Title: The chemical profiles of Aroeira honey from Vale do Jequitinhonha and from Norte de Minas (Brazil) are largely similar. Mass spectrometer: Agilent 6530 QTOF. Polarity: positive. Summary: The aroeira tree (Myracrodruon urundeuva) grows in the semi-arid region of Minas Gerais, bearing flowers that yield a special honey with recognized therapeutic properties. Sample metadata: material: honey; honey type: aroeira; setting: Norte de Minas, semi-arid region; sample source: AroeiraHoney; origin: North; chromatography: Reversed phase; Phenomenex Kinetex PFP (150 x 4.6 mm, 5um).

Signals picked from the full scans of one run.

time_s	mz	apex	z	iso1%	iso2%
718	457.181	1.1e3	-	-	-
718	207.100	9.9e2	-	-	-
718	329.171	2.4e3	-	-	-
718	176.983	2.0e3	-	-	-
718	455.180	1.9e3	-	-	-
718	221.115	1.5e3	-	-	-
718	334.151	1.4e3	-	-	-
718	313.175	1.4e3	-	-	-
718	104.106	1.4e3	-	-	-
718	265.024	1.4e3	-	-	-
718	341.266	1.2e3	-	-	-
718	271.112	1.1e3	-	-	-
718	384.189	9.7e2	-	-	-
719	405.244	2.8e3	-	-	-
719	220.111	2.6e3	-	-	-
719	348.084	1.8e3	-	-	-
719	306.129	1.3e3	-	-	-
719	148.034	1.3e3	-	-	-
719	153.090	1.2e3	-	-	-
719	267.157	1.1e3	-	-	-
719	427.141	1.6e3	-	-	-
719	247.130	1.4e3	-	-	-
719	477.821	1.2e3	-	-	-
719	116.930	1.1e3	-	-	-
719	127.072	9.9e2	-	-	-
720	257.116	2.2e3	-	-	-
720	133.083	1.8e3	-	-	-
720	273.132	1.7e3	-	-	-
720	241.087	1.5e3	-	-	-
720	251.159	1.4e3	-	-	-
720	281.169	1.3e3	-	-	-
720	417.198	1.3e3	-	-	-
720	111.091	9.9e2	-	-	-
720	297.110	3.0e3	-	-	-
720	313.124	2.9e3	-	-	-
720	397.138	1.9e3	-	-	-
720	273.173	1.7e3	-	-	-
720	244.941	1.6e3	-	-	-
720	365.116	1.4e3	-	-	-
720	105.068	1.4e3	-	-	-
720	200.105	1.4e3	-	-	-
720	133.062	1.3e3	-	-	-
720	245.074	1.1e3	-	-	-
720	144.100	1.0e3	-	-	-
720	167.035	1.0e3	-	-	-
721	367.064	4.4e3	-	-	-
721	450.243	2.4e3	2	62	-
721	457.185	1.2e3	-	-	-
721	287.141	1.2e3	-	-	-
721	473.828	1.2e3	-	-	-
721	429.237	1.1e3	-	-	-
721	317.124	1.1e3	-	-	-
721	170.997	1.0e3	-	-	-
721	353.243	2.4e3	-	-	-
721	149.057	1.9e3	-	-	-
721	943.991	1.5e3	-	-	-
721	441.801	1.5e3	-	-	-
721	139.074	1.3e3	-	-	-
721	336.103	1.3e3	-	-	-
721	207.134	1.1e3	-	-	-
721	476.211	1.1e3	-	-	-
721	428.159	1.0e3	-	-	-
722	186.148	1.3e3	-	-	-
722	170.153	1.2e3	-	-	-
722	128.141	9.9e2	-	-	-
724	139.963	2.5e3	-	-	-
724	140.961	2.3e3	-	-	-
724	273.135	1.2e3	-	-	-
724	129.053	1.2e3	-	-	-
724	158.996	1.0e3	-	-	-
724	239.124	1.0e3	-	-	-
725	151.034	3.0e3	-	-	-
725	299.089	2.8e3	-	-	-
725	171.101	2.7e3	-	-	-
725	198.148	2.4e3	-	-	-
725	205.084	2.2e3	-	-	-
725	195.100	1.4e3	-	-	-
725	212.096	1.3e3	-	-	-
725	239.088	1.2e3	-	-	-
726	135.081	1.2e3	-	-	-
726	185.041	3.1e3	-	-	-
726	182.961	1.8e3	-	-	-
726	103.075	1.7e3	-	-	-
726	216.159	1.7e3	-	-	-
726	145.049	1.6e3	-	-	-
726	168.983	1.4e3	-	-	-
726	141.091	1.3e3	-	-	-
726	209.116	1.2e3	-	-	-
727	106.065	1.1e3	-	-	-
727	184.985	4.2e3	-	-	-
727	127.038	3.0e3	-	-	-
727	182.985	2.7e3	-	-	-
727	138.089	2.4e3	-	-	-
727	112.006	2.3e3	-	-	-
727	111.010	2.2e3	-	-	-
727	227.126	1.9e3	-	-	-
727	160.076	1.7e3	-	-	-
727	109.102	1.1e3	-	-	-
727	325.107	1.1e3	-	-	-
727	371.315	1.1e3	-	-	-
728	165.902	3.9e3	-	-	-
728	112.955	3.0e3	-	-	-
728	115.929	2.5e3	-	-	-
728	133.928	2.3e3	-	-	-
728	105.936	1.8e3	-	-	-
728	137.962	1.6e3	-	-	-
728	411.036	1.1e3	-	-	-
728	145.955	3.2e3	-	-	-
728	101.965	3.0e3	-	-	-
